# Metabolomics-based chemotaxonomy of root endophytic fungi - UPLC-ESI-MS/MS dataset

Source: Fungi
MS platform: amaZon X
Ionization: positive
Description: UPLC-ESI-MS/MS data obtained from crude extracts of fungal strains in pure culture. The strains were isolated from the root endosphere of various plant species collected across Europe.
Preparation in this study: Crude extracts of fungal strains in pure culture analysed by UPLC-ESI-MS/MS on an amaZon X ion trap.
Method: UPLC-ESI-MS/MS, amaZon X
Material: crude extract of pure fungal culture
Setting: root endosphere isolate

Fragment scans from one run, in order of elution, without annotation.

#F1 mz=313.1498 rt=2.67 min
strong (>30%): 109.034 123.072 219.142 237.180 238.997 255.175 257.135 275.192 292.924 293.121 294.041 295.063
medium (5-30%): 121.021 135.117 136.990 172.089 173.035 177.063 204.998 253.735 265.036 269.766 279.033 279.902 284.023 285.114 288.888 296.192

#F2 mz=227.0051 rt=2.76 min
strong (>30%): 208.997
medium (5-30%): 135.107 149.972 163.068 165.078 166.991 190.984 197.040 206.985 207.758
weak (<5%): 114.014 159.053 178.897 194.960

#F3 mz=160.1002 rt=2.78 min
strong (>30%): 114.982 141.939 149.845
medium (5-30%): 107.930 117.834 140.890

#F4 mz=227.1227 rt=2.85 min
strong (>30%): 209.035
medium (5-30%): 114.053 155.016 161.928 163.059 167.015 176.921 193.035 193.991 195.052 207.061 208.103 209.964
weak (<5%): 109.084 207.892

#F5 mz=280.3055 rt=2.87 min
strong (>30%): 179.974 262.011
medium (5-30%): 109.074 112.019 123.036 137.046 152.045 152.980 178.017 181.022 182.062 183.950 192.990 207.988 216.044 218.062 218.943 224.089 225.084 236.160 242.992 245.072 249.922 252.107 259.989 260.989 262.291 263.137

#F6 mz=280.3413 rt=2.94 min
strong (>30%): 179.979 207.984 261.096 261.993
medium (5-30%): 121.130 135.005 137.026 148.014 152.979 165.837 166.072 181.978 183.049 191.954 204.946 206.957 216.965 218.944 219.963 233.018 235.062 236.241 247.052 248.021 251.102 252.080 262.119 262.933

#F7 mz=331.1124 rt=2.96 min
strong (>30%): 295.124 311.140 313.109
medium (5-30%): 133.976 152.027 189.089 191.024 203.107 219.204 220.995 237.192 273.053 293.136 294.034 312.099 314.111
weak (<5%): 147.067 163.063 169.002 199.023 241.016

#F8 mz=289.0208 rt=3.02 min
strong (>30%): 210.997 270.991
medium (5-30%): 162.139 181.987 211.998 225.025 241.019 252.992 261.125 269.019 270.108 272.058
weak (<5%): 198.132 234.998 241.870 260.820 266.132 268.812

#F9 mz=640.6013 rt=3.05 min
strong (>30%): 196.076 214.052 427.166 527.157
medium (5-30%): 186.054 197.079 215.070 382.986 428.181 445.928 481.148 499.928 505.829 528.182 577.781 580.799 581.277 588.428 591.038 603.004 603.429 604.663 610.272 612.235 620.778 621.934 623.000 623.744

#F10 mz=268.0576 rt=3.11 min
strong (>30%): 248.015 249.069
medium (5-30%): 120.928 137.112 160.988 165.994 167.026 177.158 181.071 182.077 190.017 201.948 205.034 207.004 209.043 217.961 219.038 219.875 220.922 221.080 229.914 233.175 233.944 235.044 238.045 239.085 249.982 250.953

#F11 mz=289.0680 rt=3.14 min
strong (>30%): 210.996 271.013
medium (5-30%): 224.966 227.080 241.057 252.995 261.149 265.790 268.991 269.991 272.003 273.003 273.929
weak (<5%): 134.153 147.002 161.914

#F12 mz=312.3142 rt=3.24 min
strong (>30%): 144.995 176.964 187.977
medium (5-30%): 117.104 178.008 188.938
weak (<5%): 145.958 175.042 295.041

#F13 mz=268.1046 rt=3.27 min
strong (>30%): 248.026 249.008 250.019
medium (5-30%): 136.056 138.043 139.076 146.894 147.183 151.959 155.045 163.048 174.184 181.962 188.980 202.022 207.076 209.002 220.032 221.841 231.233 233.059 234.985 236.025 236.947 238.090 239.100 240.959 251.026

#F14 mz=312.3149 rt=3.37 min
strong (>30%): 145.030 176.973 187.992
medium (5-30%): 117.014 178.002 186.936 188.909 205.986 281.907 292.956 293.178 294.041 295.167
weak (<5%): 146.036 175.054 251.859 275.957 280.924 291.901

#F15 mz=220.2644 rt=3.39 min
strong (>30%): 173.993 175.026 201.030 202.002
medium (5-30%): 147.021 159.069 161.042 174.175 176.920 190.000 196.787 199.945 203.204 218.242
weak (<5%): 112.085 119.041 138.991 204.022

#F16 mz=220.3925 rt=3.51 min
strong (>30%): 158.996 159.982 160.182 171.922 176.022 200.096 201.066 202.041
medium (5-30%): 109.077 120.927 135.147 135.991 146.022 149.020 163.029 174.036 174.955 176.909 178.084 178.896 185.022 190.022 203.084 203.803 205.241

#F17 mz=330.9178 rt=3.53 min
strong (>30%): 313.091
medium (5-30%): 169.002 187.061 189.085 223.028 237.156 239.051 255.055 295.109 296.046 311.116 312.097 314.046
weak (<5%): 161.073 203.122 204.006 217.115 218.934 235.046 269.048 277.115 283.074 283.935

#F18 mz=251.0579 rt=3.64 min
strong (>30%): 207.020 231.019 232.046 232.966
medium (5-30%): 136.917 152.962 162.957 175.944 187.012 189.023 190.002 191.052 203.115 203.896 205.900 208.050 208.877 213.853 215.065 216.959 219.071 221.045 221.873 222.090 223.124 223.943 233.193 233.981

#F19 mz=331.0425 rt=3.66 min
strong (>30%): 313.071
medium (5-30%): 187.145 189.090 192.977 237.076 267.078 277.171 284.024 285.136 295.140 296.087 311.046 312.094 313.997
weak (<5%): 168.976 219.170 221.027 255.071 293.142

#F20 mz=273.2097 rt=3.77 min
strong (>30%): 211.002 236.983 253.067 254.995 256.058
medium (5-30%): 110.993 140.988 142.972 144.027 161.061 168.974 180.975 182.998 187.088 193.042 195.041 208.998 212.014 213.965 219.001 225.044 228.980 235.016 241.971 244.052 245.141 251.003 254.033

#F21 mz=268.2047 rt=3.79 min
strong (>30%): 150.038 193.000 207.939 223.987 248.046 248.967
medium (5-30%): 136.012 163.928 179.055 182.973 189.934 191.031 193.983 205.037 207.034 216.924 218.101 221.893 222.937 224.993 231.059 234.017 238.011 239.169 241.067 249.227 249.973 251.029

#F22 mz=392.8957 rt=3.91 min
strong (>30%): 206.977 300.032 375.062
medium (5-30%): 207.943 216.000 300.982 333.070 343.015 361.039 362.050
weak (<5%): 373.035 376.042

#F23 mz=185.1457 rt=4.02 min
strong (>30%): 124.991 141.047 141.879 155.075 161.900 164.990
medium (5-30%): 110.989 123.017 159.865 161.145 166.059 166.215 167.069

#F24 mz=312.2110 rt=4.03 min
strong (>30%): 145.014 176.998 187.961
medium (5-30%): 117.024 176.005 177.979 188.931
weak (<5%): 175.022

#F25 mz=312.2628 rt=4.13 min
strong (>30%): 145.030 176.971 188.003
medium (5-30%): 117.030 146.024 178.023 189.049 205.956 293.057 294.045
weak (<5%): 174.974 279.067 292.037 295.033

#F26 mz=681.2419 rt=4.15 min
strong (>30%): 352.041 395.033 396.021 396.958 397.975 644.071 645.034 645.943 649.074 662.054 662.967
medium (5-30%): 307.031 328.037 455.977 516.106 535.898 584.933 616.986 619.090 619.977 620.204 622.284 641.927 643.004 647.967 661.135 663.414 663.942

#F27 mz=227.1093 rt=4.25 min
strong (>30%): 163.011 208.994
medium (5-30%): 107.068 111.053 120.992 122.866 125.023 131.079 137.022 139.944 140.909 151.003 152.986 165.054 166.993 168.897 170.861 176.933 181.068 182.910 183.098 195.021 197.053 207.039 212.959
weak (<5%): 102.959 139.053 206.053

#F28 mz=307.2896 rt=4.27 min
strong (>30%): 277.022 289.010
medium (5-30%): 131.057 157.061 177.000 180.007 208.995 247.008 261.941 262.979 263.976 270.032 272.067 278.045 287.035 287.985 290.029
weak (<5%): 196.033 205.078 244.998 275.081

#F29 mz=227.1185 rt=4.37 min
strong (>30%): 164.959 206.969 209.029
medium (5-30%): 131.083 135.053 140.022 141.003 148.959 150.979 152.960 167.045 171.105 191.185 193.082 195.959 196.928 199.053 207.803 209.983
weak (<5%): 114.022 165.037 184.940

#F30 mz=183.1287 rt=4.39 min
strong (>30%): 120.991 123.022 141.073 163.075 165.029
medium (5-30%): 109.084 137.022 138.866 139.057 145.053 163.834
weak (<5%): 107.017

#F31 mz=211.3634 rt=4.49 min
strong (>30%): 105.115 147.084 148.904 165.115 168.053 174.996 176.994 191.071 193.114
medium (5-30%): 103.114 110.928 149.054 150.923 160.959 161.184 165.959 166.963 177.115 191.927 192.855 193.991

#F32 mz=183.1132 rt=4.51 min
strong (>30%): 139.081 139.902 150.976 164.027
medium (5-30%): 113.053 123.053 125.012 137.014 163.013 165.023

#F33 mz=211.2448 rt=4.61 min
strong (>30%): 153.044 181.126 193.897
medium (5-30%): 105.022 106.084 110.921 114.084 117.070 120.989 124.960 131.044 139.150 143.147 149.022 153.927 162.928 164.084 164.990 166.146 167.045 168.115 168.987 178.939 183.053 190.958 192.012 196.960 200.084

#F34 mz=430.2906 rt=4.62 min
strong (>30%): 234.070 267.108 398.290 411.069 412.198 413.027
medium (5-30%): 166.024 178.040 180.006 194.963 206.974 232.147 233.041 235.130 269.076 309.926 315.059 367.122 385.070 393.052 395.083 397.051 398.975 402.089 410.059 412.357 414.149 428.287

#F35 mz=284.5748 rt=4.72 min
strong (>30%): 182.991 194.989 196.989 225.061 267.029
medium (5-30%): 139.005 167.034 169.067 205.046 207.047 219.034 221.062 223.033 237.021 239.000
weak (<5%): 249.044

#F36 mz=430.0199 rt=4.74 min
strong (>30%): 268.057 269.012 411.034 412.121 413.192 428.262
medium (5-30%): 206.158 235.002 270.065 310.150 310.768 311.085 315.175 381.135 383.967 385.009 386.171 386.308 393.037 394.153 396.995 397.193 398.077 399.114 410.135 411.294 414.051 414.290

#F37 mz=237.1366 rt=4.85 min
strong (>30%): 191.050 205.021 219.039
medium (5-30%): 133.093 141.012 143.004 148.988 159.027 161.089 163.066 177.028 192.977 209.058 217.087
weak (<5%): 139.046

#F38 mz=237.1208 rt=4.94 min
strong (>30%): 191.068 205.005 217.046 219.032
medium (5-30%): 111.052 121.094 137.089 141.051 145.003 158.933 160.999 166.967 173.010 175.077 177.064 187.147 189.009 193.097 194.964 199.087 207.015 209.029 218.085
weak (<5%): 100.936 105.121 133.067 159.104 176.098

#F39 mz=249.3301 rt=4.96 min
strong (>30%): 217.025
medium (5-30%): 160.040 171.039 175.050 189.059 203.067 231.043
weak (<5%): 173.063

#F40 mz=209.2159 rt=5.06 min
strong (>30%): 165.035 190.946
medium (5-30%): 118.959 131.989 133.146 134.116 136.053 146.928 151.021 158.991 162.084 163.116 166.038 178.839 179.086

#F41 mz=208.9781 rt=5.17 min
strong (>30%): 165.032 174.996 179.022
medium (5-30%): 123.016 137.022 147.018 151.111 161.036 163.038 163.996 188.992 190.926
weak (<5%): 113.936 135.118 166.084

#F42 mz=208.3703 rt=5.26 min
strong (>30%): 165.015
medium (5-30%): 135.070 163.032 166.040 175.062 179.056 189.040
weak (<5%): 118.945

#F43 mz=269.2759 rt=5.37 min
strong (>30%): 141.049 207.051 209.037 225.027 251.022
medium (5-30%): 111.031 138.981 165.061 175.046 179.054 181.024 205.059 208.035 210.009 219.026 226.016 233.020 252.086
weak (<5%): 147.021 195.003

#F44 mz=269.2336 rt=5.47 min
strong (>30%): 141.012 207.024 209.044 225.048 251.050
medium (5-30%): 111.054 139.046 165.034 175.057 177.046 195.013 205.010 208.046 210.018 219.055 233.025 248.987 252.074
weak (<5%): 149.054 173.032 179.045 180.963 237.062

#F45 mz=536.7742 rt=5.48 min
strong (>30%): 269.035
medium (5-30%): 251.041 270.077
weak (<5%): 207.025

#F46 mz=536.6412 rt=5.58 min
strong (>30%): 269.045
medium (5-30%): 251.065 267.070 270.094 444.995 520.086
weak (<5%): 504.018 519.103

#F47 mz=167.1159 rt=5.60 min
strong (>30%): 107.090 111.050 125.040
medium (5-30%): 109.045 136.928 149.030
weak (<5%): 126.049 131.094

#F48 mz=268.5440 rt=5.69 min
strong (>30%): 139.024 207.056 225.040 251.045
medium (5-30%): 111.070 141.028 165.129 167.007 175.070 179.053 181.091 183.074 185.055 195.006 204.993 208.041 209.067 219.045 221.077 224.006 226.009 233.024 237.032 249.010
weak (<5%): 131.000 168.074 189.040 193.085

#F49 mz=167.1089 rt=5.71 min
strong (>30%): 107.114 111.077 149.104
medium (5-30%): 108.987 112.021 124.990 125.113 131.020

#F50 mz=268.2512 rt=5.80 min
strong (>30%): 141.019 207.015 209.064 225.028 249.046 251.065
medium (5-30%): 111.077 139.017 161.065 163.050 165.119 166.983 173.091 175.065 177.101 179.076 181.066 183.045 189.036 193.078 195.034 204.041 205.067 219.063 221.039 233.078 237.027 250.012

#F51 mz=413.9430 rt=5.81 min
strong (>30%): 377.086 395.082
medium (5-30%): 181.047 233.063 251.071 253.065 359.045 378.099 394.112 396.090
weak (<5%): 382.346 397.113
